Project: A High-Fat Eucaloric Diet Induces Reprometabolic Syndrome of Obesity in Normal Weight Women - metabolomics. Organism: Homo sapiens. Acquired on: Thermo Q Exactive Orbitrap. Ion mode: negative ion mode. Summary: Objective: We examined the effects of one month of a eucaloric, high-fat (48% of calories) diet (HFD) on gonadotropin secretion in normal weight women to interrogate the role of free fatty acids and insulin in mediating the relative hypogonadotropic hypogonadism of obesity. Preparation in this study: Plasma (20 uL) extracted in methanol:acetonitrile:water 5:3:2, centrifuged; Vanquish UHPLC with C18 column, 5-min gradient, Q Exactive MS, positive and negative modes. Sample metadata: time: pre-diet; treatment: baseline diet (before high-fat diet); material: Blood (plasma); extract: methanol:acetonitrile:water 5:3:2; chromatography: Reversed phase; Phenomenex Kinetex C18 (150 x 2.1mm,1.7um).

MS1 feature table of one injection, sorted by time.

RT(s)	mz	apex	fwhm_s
116	208.119	3.7e4	2
117	305.216	1.8e5	3
117	581.241	1.4e5	3
117	720.898	7.9e4	2
117	92.727	7.1e4	4
117	290.117	6.7e4	2
117	637.354	5.5e4	6
117	205.107	4.9e4	3
117	232.979	4.0e4	2
117	136.039	1.4e5	3
117	116.924	1.2e5	3
117	229.181	9.7e4	3
117	810.530	9.4e4	9
117	597.306	9.1e4	1
117	530.302	9.1e4	7
117	624.315	9.1e4	7
117	253.145	6.5e4	7
117	866.554	6.2e4	5
117	127.075	5.7e4	10
117	141.985	4.0e4	4
117	151.039	2.6e5	2
117	162.099	2.3e5	6
117	612.262	1.7e5	7
117	602.347	1.1e5	4
117	367.216	8.3e4	3
117	113.023	7.6e4	22
117	590.313	5.4e4	3
117	343.995	4.0e4	2
118	407.208	4.3e5	2
118	608.319	3.7e5	7
118	480.309	2.6e5	7
118	622.335	2.5e5	7
118	636.351	1.7e5	6
118	786.530	1.5e5	8
118	500.279	1.4e5	13
118	569.366	1.4e5	13
118	331.192	1.3e5	2
118	405.192	1.0e5	1
118	303.200	9.7e4	3
118	792.581	9.4e4	4
118	856.512	8.5e4	8
118	295.086	6.3e4	6
118	666.400	6.0e4	5
118	238.098	5.3e4	5
118	558.332	5.1e4	3
118	251.113	4.7e4	4
118	92.839	4.3e4	4
118	538.352	4.2e4	3
118	894.549	4.0e4	2
118	437.268	3.9e4	2
118	295.228	3.8e4	5
118	297.120	4.4e5	6
118	337.206	2.5e5	2
118	208.105	2.4e5	7
118	199.133	1.8e5	5
118	307.195	1.6e5	3
118	588.331	7.8e4	6
118	284.104	6.5e4	4
118	329.197	6.3e4	3
118	886.553	5.8e4	5
118	143.020	5.0e4	11
118	287.150	4.0e4	2
118	150.001	2.6e5	2
118	225.113	7.0e4	7
118	581.366	4.6e4	4
118	664.384	4.2e4	6
118	861.551	4.0e4	4
119	284.107	3.9e4	4
119	213.149	3.2e5	5
119	381.232	1.1e5	3
119	321.211	1.1e5	2
119	419.248	1.1e5	9
119	885.551	9.1e4	7
119	373.242	7.5e4	11
119	811.534	6.7e4	5
119	375.258	6.6e4	15
119	371.084	6.1e4	5
119	652.384	5.5e4	9
119	604.363	4.9e4	4
120	473.283	1.5e5	2
120	277.145	1.1e5	3
120	580.327	1.1e5	4
120	351.221	7.1e4	2
120	638.369	6.7e4	13
120	528.274	6.6e4	5
120	363.222	5.8e4	2
120	646.335	5.5e4	5
120	528.310	5.3e4	8
120	235.101	5.1e4	11
120	209.109	5.0e4	4
120	237.150	4.8e4	3
120	506.326	4.5e4	3
120	660.351	3.8e4	2
120	257.176	3.5e5	4
120	199.170	1.9e5	7
120	152.034	1.3e5	3
120	211.127	1.2e5	10
120	433.263	9.8e4	8
120	632.319	9.2e4	5
120	419.230	6.9e4	6
120	590.347	6.0e4	4
120	343.071	5.4e4	6
120	357.087	5.3e4	6
120	353.217	5.3e4	3
120	497.129	5.1e4	4
120	125.023	4.8e4	7
120	284.195	3.7e4	4
120	281.176	5.8e4	8
120	431.247	5.1e4	9
120	112.986	4.8e4	7
121	223.020	7.4e4	19
121	165.055	7.1e4	2
121	197.118	4.6e4	5
121	281.140	3.8e4	4
121	122.974	3.8e4	4
121	143.045	3.2e4	4
121	478.295	2.3e5	6
121	583.382	1.4e5	17
121	802.561	6.8e4	15
121	286.203	5.6e4	1
121	313.214	4.9e4	1
121	524.148	4.5e4	5
121	498.264	4.1e4	2
121	270.208	1.6e5	3
121	343.213	1.3e5	5
121	417.232	6.6e4	11
121	299.198	5.8e4	1
121	894.549	5.1e4	5
121	206.898	4.8e4	6
121	122.024	3.7e4	5
122	195.138	4.2e4	3
122	193.123	3.7e4	2
122	313.120	1.3e5	3
122	269.176	8.3e4	11
122	315.058	5.6e4	2
122	156.056	4.9e4	2
122	176.082	4.5e4	5
122	171.019	3.2e4	1
123	599.321	8.4e4	5
123	447.276	7.0e4	3
123	125.096	6.5e4	4
123	305.180	5.7e4	9
123	433.237	4.1e4	2
123	297.047	2.2e5	3
123	160.935	5.2e4	8
123	191.093	4.7e4	3
123	151.039	4.6e4	4
123	216.089	4.1e4	2
123	212.094	4.1e4	2
123	187.097	3.5e4	4
123	650.367	3.4e4	2
123	153.091	2.5e5	3
123	209.118	2.0e5	13
123	215.051	1.8e5	2
123	262.976	6.1e4	12
123	268.192	5.2e4	6
123	311.014	4.9e4	13
123	285.171	3.5e4	5
124	167.107	3.2e5	7
124	191.107	2.5e5	3
124	179.071	9.4e4	2
124	612.331	8.9e4	4
124	291.160	7.7e4	3
124	521.119	7.1e4	7
124	918.549	4.2e4	3
124	229.145	4.1e4	2
124	197.191	4.1e4	2
124	568.363	4.2e5	16
124	503.109	2.8e5	9
124	431.178	1.9e5	4
124	311.118	1.5e5	7
124	184.915	1.3e5	16
124	626.347	1.0e5	6
124	248.961	7.3e4	12
124	319.195	6.8e4	8
124	507.158	6.2e4	4
124	422.257	5.6e4	8
124	297.280	4.4e4	4
124	185.154	4.1e4	1
124	155.107	1.3e5	5
124	299.187	6.9e4	5
124	538.316	4.7e4	7
125	224.027	2.3e5	2
125	285.066	1.8e5	2
125	91.021	1.0e5	2
125	272.187	5.8e4	2
125	511.129	3.8e4	4
125	566.347	3.8e5	8
125	286.203	2.1e5	2
125	271.192	1.8e5	3
125	226.181	9.0e4	2
125	877.580	7.1e4	19
125	147.117	6.1e4	4
125	141.010	3.7e4	3
126	371.139	3.5e5	8
126	359.263	2.3e5	8
126	852.574	2.3e5	23
126	579.226	7.4e4	3
126	552.332	6.4e4	8
126	854.587	4.9e4	3
126	432.179	4.4e4	3
126	313.166	4.3e4	6
126	277.145	1.5e5	3
126	421.263	1.0e5	17
126	365.183	9.2e4	8
126	524.279	8.8e4	5
126	164.950	8.4e4	2
126	295.192	6.6e4	4
126	283.211	5.6e4	4
126	181.123	5.1e4	4
126	817.581	4.2e4	2
126	135.044	3.8e4	1
126	195.139	3.7e4	1
126	307.177	3.5e4	3
126	215.165	2.6e5	13
126	425.131	1.0e5	15
126	359.120	5.5e4	6
126	506.325	4.3e4	5
126	253.145	4.0e4	3
127	283.192	2.5e5	12
127	282.208	3.0e5	5
127	406.272	1.7e5	8
127	404.256	8.5e4	11
127	379.198	6.0e4	6
127	391.271	5.2e4	2
127	341.252	4.5e4	4
127	219.102	5.3e4	3
128	319.177	6.2e4	8
128	112.050	9.2e4	4
128	333.209	8.9e4	4
128	367.199	7.9e4	10
128	360.266	4.7e4	6
128	243.197	2.6e5	3
128	420.287	1.4e5	8
128	205.123	6.7e4	1
128	405.250	6.6e4	12
129	112.986	5.8e4	8
129	233.155	4.9e4	6
129	373.260	4.8e4	3
129	295.228	4.4e4	7
129	309.208	4.0e5	4
129	211.134	3.7e5	2
129	417.268	3.2e5	12
129	357.247	1.3e5	12
129	102.955	8.4e4	22
129	371.066	8.2e4	3
129	497.168	8.0e4	8
129	459.203	4.0e5	4
129	403.253	3.9e5	9
129	419.152	3.4e5	11
129	468.192	3.2e5	9
129	229.181	3.0e5	7
129	890.593	2.0e5	15
129	433.152	1.5e5	9
129	876.577	1.3e5	16
129	237.111	1.2e5	2
129	213.186	1.1e5	6
129	435.279	1.1e5	12
129	481.266	1.1e5	5
129	816.578	1.0e5	24
129	853.579	1.0e5	24
129	421.300	1.0e5	20
129	778.562	9.9e4	23
129	463.329	9.5e4	2
129	407.283	9.4e4	19
129	467.252	9.4e4	27
129	499.419	8.9e4	2
129	353.184	8.5e4	7
129	343.268	8.2e4	16
129	339.236	7.9e4	18
129	475.329	7.3e4	1
129	793.582	7.2e4	8
129	752.556	6.6e4	6
129	818.592	6.3e4	15
129	501.111	6.1e4	14
129	347.226	6.0e4	7
129	381.196	5.6e4	2
129	724.529	5.4e4	6
129	579.225	5.4e4	1
129	93.399	5.3e4	8
129	375.319	5.3e4	3
129	700.529	4.8e4	2
130	283.109	1.6e5	4
130	225.111	1.3e5	2
130	487.420	1.2e5	2
130	297.207	9.1e4	5
130	327.218	7.6e4	19
130	727.549	6.5e4	11
130	329.234	5.3e4	7
130	126.030	4.5e4	4
130	351.181	4.0e4	4
130	285.207	4.3e5	3
130	149.133	6.9e4	2
130	793.549	8.5e4	9
130	371.244	7.9e4	4
131	445.193	6.3e4	3
131	91.020	1.2e5	2
131	428.874	8.5e4	1
131	430.871	6.1e4	1
131	199.062	5.7e4	2
131	90.008	2.6e5	3
131	225.149	1.3e5	3
131	152.082	8.8e4	5
131	200.057	8.4e4	3
131	170.072	6.7e4	2
131	255.100	6.6e4	2
131	147.055	6.6e4	2
131	116.931	6.4e4	4
131	257.116	6.3e4	2
132	91.021	4.3e5	2
132	297.047	2.1e5	2
132	253.181	1.8e5	2
132	431.177	1.3e5	4
132	359.084	1.2e5	2
132	149.054	6.1e4	4
132	139.061	5.5e4	3
132	124.058	5.2e4	6
132	368.218	8.9e4	15
132	323.223	8.0e4	4
132	445.369	7.1e4	10
132	168.077	5.9e4	2
133	411.385	9.8e4	6
133	169.061	6.1e4	3
133	795.575	4.9e4	2
133	345.283	4.9e4	2
133	653.360	8.4e4	9
133	535.407	7.5e4	8
133	375.259	5.3e4	2
133	375.319	5.1e4	3
133	96.066	4.8e4	2
133	257.176	3.8e5	2
133	842.585	2.0e5	19
133	255.197	1.7e5	9
133	505.160	1.2e5	8
133	299.223	9.8e4	5
133	315.254	9.5e4	7
133	87.839	8.5e4	9
133	717.528	7.4e4	8
133	94.028	7.0e4	3
133	93.399	5.3e4	5
133	223.028	5.0e4	2
134	241.181	3.3e5	8
134	453.322	1.5e5	3
134	353.209	1.4e5	15
135	183.067	2.9e5	2
135	237.089	2.4e5	1
135	201.078	1.9e5	1
135	239.126	1.7e5	2
135	211.073	1.6e5	1
135	501.435	1.6e5	2
135	477.344	1.4e5	2
135	253.142	8.9e4	2
135	406.308	8.5e4	17
135	481.354	6.5e4	2
135	221.155	2.1e5	3
135	579.412	7.5e4	1
135	116.932	6.8e4	4
136	391.289	4.1e5	25
136	405.305	3.7e5	13
136	237.150	3.6e5	2
136	867.595	1.7e5	18
136	535.407	6.6e4	3
136	435.279	6.4e4	2
136	700.529	5.2e4	5
136	389.275	4.4e5	22
136	271.228	4.4e5	3
136	243.197	3.3e5	6
136	295.228	1.8e5	4
136	367.225	1.5e5	5
136	545.265	1.3e5	21
136	354.203	1.2e5	13
136	293.213	1.0e5	3
136	267.197	1.0e5	6
136	450.297	8.9e4	5
136	337.239	7.6e4	6
136	688.582	7.0e4	8
136	106.036	1.6e5	4
136	347.263	5.8e4	3
136	87.019	5.2e4	3
137	724.530	5.8e4	4
137	341.174	2.3e5	10
137	611.406	2.3e5	6
137	449.295	2.3e5	10
137	521.389	1.3e5	26
137	777.564	1.1e5	25
137	129.975	1.1e5	5
137	343.171	1.0e5	7
137	283.109	9.6e4	4
137	617.483	9.4e4	19
137	531.249	9.3e4	23
137	87.839	9.3e4	19
137	325.239	9.0e4	4
137	752.556	8.9e4	15
137	375.319	8.0e4	5
137	702.598	7.6e4	6
137	507.369	6.8e4	2
137	116.931	6.8e4	3
137	467.321	6.2e4	6
137	528.256	5.7e4	2
137	431.318	1.6e5	3
